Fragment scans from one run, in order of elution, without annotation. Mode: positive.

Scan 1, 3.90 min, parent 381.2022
{83.0498, 110}, {95.0497, 105}, {97.0290, 108}, {107.0860, 120}, {109.0652, 121}, {125.0600, 106}, {149.0963, 124}, {163.1118, 132}, {277.1185, 153}, {381.2026, 999}

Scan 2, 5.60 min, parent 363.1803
{83.0497, 941}, {95.0496, 634}, {147.0805, 583}, {151.0754, 909}, {163.0867, 976}, {175.0754, 573}, {285.0867, 568}, {327.1599, 614}, {345.1717, 849}, {363.1831, 999}

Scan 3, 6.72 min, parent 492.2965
{95.0496, 999}, {97.0289, 915}, {119.0858, 788}, {121.1014, 821}, {133.1013, 984}, {145.1012, 711}, {149.0962, 714}, {221.1335, 932}, {251.1795, 927}, {407.2215, 833}

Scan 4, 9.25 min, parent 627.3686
{83.0497, 692}, {95.0496, 891}, {119.0858, 726}, {133.1013, 879}, {135.0806, 634}, {137.0962, 678}, {145.1013, 601}, {149.0962, 999}, {157.1013, 612}, {171.1168, 641}

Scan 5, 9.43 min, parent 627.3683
{83.0497, 695}, {95.0496, 944}, {119.0857, 706}, {133.1012, 913}, {135.0805, 674}, {137.0961, 724}, {149.0961, 999}, {159.0805, 613}, {161.0960, 642}, {171.1168, 677}

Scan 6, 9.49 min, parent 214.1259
{102.0012, 999}, {214.1260, 524}

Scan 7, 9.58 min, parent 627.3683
{83.0497, 597}, {95.0496, 889}, {119.0857, 619}, {133.1013, 781}, {135.0805, 563}, {137.0961, 970}, {149.0961, 919}, {161.0961, 586}, {175.0753, 999}, {231.1378, 718}

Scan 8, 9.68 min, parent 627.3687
{95.0496, 999}, {101.0601, 743}, {119.0858, 833}, {133.1013, 935}, {135.0805, 707}, {137.0961, 960}, {149.0961, 941}, {161.0961, 671}, {171.1167, 699}, {175.0754, 799}

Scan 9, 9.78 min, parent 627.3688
{83.0497, 612}, {95.0496, 999}, {119.0857, 723}, {133.1013, 797}, {135.0805, 592}, {137.0961, 667}, {149.0961, 900}, {171.1167, 571}, {227.1068, 776}, {325.1774, 664}

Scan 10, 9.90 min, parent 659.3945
{83.0497, 584}, {95.0496, 999}, {133.1013, 597}, {135.0805, 578}, {137.0961, 965}, {149.0961, 858}, {175.0753, 966}, {189.1274, 589}, {231.1379, 935}, {325.1801, 657}

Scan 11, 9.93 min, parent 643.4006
{83.0497, 700}, {95.0496, 659}, {105.0703, 574}, {119.0858, 770}, {133.1013, 699}, {137.0961, 851}, {145.1012, 614}, {149.0961, 999}, {153.0910, 587}, {161.0961, 595}

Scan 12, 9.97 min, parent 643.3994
{75.0447, 528}, {83.0497, 695}, {95.0496, 717}, {107.0859, 531}, {119.0857, 675}, {133.1012, 599}, {135.0805, 595}, {137.0961, 824}, {149.0961, 999}, {161.0961, 542}

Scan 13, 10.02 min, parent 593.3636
{95.0496, 740}, {105.0702, 532}, {119.0857, 618}, {121.1013, 509}, {133.1012, 987}, {149.0961, 800}, {183.1166, 554}, {225.1272, 999}, {226.1307, 677}, {593.3660, 679}

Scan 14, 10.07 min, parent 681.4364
{107.0857, 650}, {109.0650, 739}, {119.0856, 688}, {125.0961, 587}, {133.1011, 999}, {149.0959, 864}, {151.1115, 650}, {153.0908, 958}, {161.1322, 620}, {189.1271, 561}

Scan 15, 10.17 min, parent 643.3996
{75.0447, 617}, {83.0498, 660}, {95.0496, 838}, {107.0859, 599}, {119.0858, 761}, {133.1013, 720}, {137.0962, 863}, {145.1012, 616}, {149.0962, 999}, {171.1168, 654}

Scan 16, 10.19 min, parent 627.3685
{83.0497, 470}, {95.0496, 999}, {119.0857, 559}, {133.1012, 595}, {137.0961, 567}, {149.0961, 629}, {161.0960, 485}, {171.1167, 544}, {227.1067, 614}, {325.1800, 504}

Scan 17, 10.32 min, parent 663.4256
{75.0447, 986}, {107.0859, 747}, {119.0857, 837}, {133.1012, 999}, {149.0961, 986}, {151.1117, 802}, {153.0910, 640}, {171.1167, 689}, {187.1117, 682}, {189.1273, 661}

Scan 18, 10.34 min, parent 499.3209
{107.0858, 839}, {119.0857, 912}, {151.1117, 820}, {157.1012, 999}, {171.1167, 872}, {195.1168, 829}, {197.1325, 914}, {209.1324, 797}, {347.2368, 838}, {499.3228, 831}

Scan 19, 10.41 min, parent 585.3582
{107.0859, 536}, {119.0858, 616}, {131.0857, 491}, {133.1013, 594}, {135.0805, 512}, {149.0962, 999}, {153.0911, 600}, {171.1169, 520}, {226.1223, 715}, {283.1697, 518}

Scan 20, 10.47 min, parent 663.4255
{75.0447, 870}, {107.0859, 619}, {119.0857, 621}, {131.0856, 896}, {133.1012, 862}, {137.0961, 575}, {149.0961, 999}, {151.1117, 651}, {183.1168, 565}, {187.1117, 878}

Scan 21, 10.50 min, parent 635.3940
{107.0858, 576}, {119.0857, 683}, {121.0649, 570}, {121.1013, 499}, {133.1012, 647}, {149.0961, 999}, {151.1117, 480}, {153.0909, 710}, {171.1167, 514}, {187.1116, 484}

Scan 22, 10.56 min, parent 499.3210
{107.0858, 844}, {111.0807, 803}, {119.0857, 884}, {133.1012, 829}, {145.1012, 795}, {151.1117, 858}, {157.1012, 999}, {171.1167, 870}, {195.1168, 822}, {197.1324, 910}

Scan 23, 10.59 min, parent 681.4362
{75.0447, 803}, {111.0807, 676}, {119.0857, 830}, {133.1012, 957}, {149.0961, 798}, {151.1117, 671}, {153.0909, 999}, {157.1012, 637}, {171.1167, 637}, {205.1222, 612}

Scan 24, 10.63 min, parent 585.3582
{83.0497, 558}, {107.0859, 550}, {109.0651, 642}, {119.0857, 662}, {133.1013, 641}, {149.0961, 999}, {153.0910, 837}, {157.1012, 599}, {171.1168, 564}, {585.3586, 712}

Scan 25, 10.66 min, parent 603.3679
{95.0496, 553}, {107.0859, 611}, {119.0858, 578}, {121.1015, 540}, {131.0857, 589}, {133.1013, 648}, {135.0806, 586}, {149.0962, 999}, {153.0910, 768}, {157.1012, 557}

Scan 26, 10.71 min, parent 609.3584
{83.0497, 819}, {95.0496, 903}, {107.0858, 557}, {119.0857, 615}, {121.0650, 478}, {133.1012, 603}, {135.0804, 999}, {149.0961, 560}, {187.1117, 644}, {201.1273, 549}

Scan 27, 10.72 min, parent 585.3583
{107.0859, 462}, {119.0858, 514}, {121.1014, 467}, {133.1013, 437}, {145.1013, 438}, {149.0962, 590}, {153.0910, 663}, {157.1012, 564}, {339.1955, 515}, {585.3590, 999}

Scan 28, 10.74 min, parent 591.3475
{83.0497, 849}, {95.0496, 785}, {119.0857, 708}, {125.0962, 579}, {149.0961, 635}, {159.0805, 572}, {173.0961, 549}, {187.1117, 999}, {199.1117, 545}, {201.1273, 887}

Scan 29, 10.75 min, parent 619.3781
{83.0497, 588}, {93.0704, 689}, {95.0496, 999}, {105.0703, 817}, {119.0858, 839}, {121.1014, 844}, {133.1013, 954}, {145.1012, 617}, {149.0962, 614}, {157.1012, 614}

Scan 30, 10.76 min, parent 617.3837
{83.0497, 702}, {95.0496, 819}, {105.0702, 560}, {107.0859, 599}, {119.0857, 699}, {133.1012, 689}, {137.0961, 571}, {145.1012, 636}, {149.0961, 999}, {187.1117, 565}

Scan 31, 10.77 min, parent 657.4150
{75.0447, 999}, {111.0808, 575}, {119.0858, 569}, {135.0805, 741}, {137.0962, 574}, {149.0962, 940}, {157.1012, 576}, {173.0961, 568}, {187.1118, 604}, {209.1325, 743}

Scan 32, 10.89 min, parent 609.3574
{83.0498, 999}, {95.0497, 625}, {107.0860, 647}, {119.0858, 711}, {133.1013, 761}, {135.0806, 890}, {149.0962, 779}, {187.1119, 724}, {211.1119, 779}, {609.3586, 637}

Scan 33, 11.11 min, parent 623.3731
{83.0498, 747}, {135.0806, 999}, {163.0754, 828}, {187.1119, 615}, {201.1275, 618}, {207.1170, 621}, {219.1379, 605}, {573.3359, 680}, {605.3619, 722}, {623.3733, 694}

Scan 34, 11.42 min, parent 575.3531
{83.0498, 365}, {119.0859, 459}, {133.1014, 499}, {149.0964, 297}, {153.0909, 300}, {171.1169, 541}, {223.1122, 376}, {227.1429, 333}, {275.1800, 329}, {575.3523, 999}

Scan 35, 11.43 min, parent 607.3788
{119.0858, 189}, {133.1013, 212}, {135.0806, 300}, {163.0755, 182}, {175.0755, 179}, {178.0990, 198}, {197.1326, 310}, {343.1902, 275}, {575.3525, 202}, {607.3789, 999}

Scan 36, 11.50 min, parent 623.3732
{75.0448, 473}, {83.0498, 516}, {119.0859, 795}, {133.1014, 757}, {135.0807, 653}, {147.0806, 754}, {149.0962, 468}, {163.1121, 545}, {211.1117, 538}, {623.3730, 999}

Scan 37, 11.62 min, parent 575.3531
{83.0498, 212}, {119.0858, 233}, {133.1013, 284}, {149.0961, 198}, {171.1168, 192}, {175.0754, 162}, {223.1121, 164}, {275.1798, 250}, {557.3395, 162}, {575.3522, 999}

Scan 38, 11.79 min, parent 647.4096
{75.0448, 870}, {107.0859, 586}, {119.0858, 620}, {121.1014, 632}, {133.1013, 980}, {137.0963, 619}, {149.0961, 559}, {157.1013, 719}, {275.1791, 999}, {647.4176, 684}

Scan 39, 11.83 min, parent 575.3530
{83.0497, 335}, {119.0859, 319}, {123.0807, 339}, {133.1014, 338}, {149.0598, 280}, {171.1167, 282}, {183.1173, 230}, {207.1172, 390}, {223.1121, 221}, {575.3528, 999}

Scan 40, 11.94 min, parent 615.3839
{105.0703, 581}, {119.0858, 874}, {133.1014, 999}, {145.1015, 560}, {157.1014, 567}, {169.1015, 595}, {181.1014, 589}, {196.1248, 745}, {211.1482, 851}, {615.3872, 756}

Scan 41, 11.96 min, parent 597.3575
{83.0497, 592}, {105.0703, 580}, {119.0858, 867}, {121.1014, 788}, {133.1013, 999}, {135.0805, 661}, {157.1013, 675}, {207.1172, 602}, {247.1482, 681}, {531.3270, 622}

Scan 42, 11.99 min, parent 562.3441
{119.0858, 696}, {147.1170, 547}, {171.1168, 579}, {187.1120, 539}, {189.1274, 859}, {195.1168, 704}, {199.1121, 858}, {223.1121, 543}, {547.3225, 675}, {562.3453, 999}

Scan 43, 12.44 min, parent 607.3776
{83.0498, 312}, {119.0860, 458}, {133.1013, 470}, {135.0806, 299}, {147.0806, 280}, {149.0961, 308}, {173.1326, 289}, {175.0759, 277}, {575.3493, 321}, {607.3782, 999}

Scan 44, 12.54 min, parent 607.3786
{83.0497, 391}, {119.0858, 525}, {133.1015, 449}, {149.0961, 342}, {171.1169, 346}, {175.0754, 530}, {199.1122, 402}, {247.1698, 372}, {575.3503, 373}, {607.3796, 999}

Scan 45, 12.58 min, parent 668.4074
{75.0447, 385}, {83.0498, 421}, {119.0859, 415}, {133.1015, 354}, {145.1011, 285}, {189.0911, 427}, {552.3224, 496}, {621.3609, 293}, {653.3862, 367}, {668.4103, 999}

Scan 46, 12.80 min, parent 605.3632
{83.0498, 962}, {119.0859, 687}, {149.0963, 678}, {171.1169, 673}, {175.0755, 945}, {187.1118, 999}, {189.0912, 939}, {189.1275, 922}, {199.1117, 622}, {605.3616, 626}

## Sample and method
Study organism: Bacillariophyta
Instrument: Q Exactive
Preparation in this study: Culture extracts concentrated by PPL solid-phase extraction; analysed on a Q Exactive LC-MS.
Extract: PPL solid-phase extraction
Project: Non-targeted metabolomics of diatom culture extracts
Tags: Diatom, Exometabolome, Environmental Metabolomics
Accession: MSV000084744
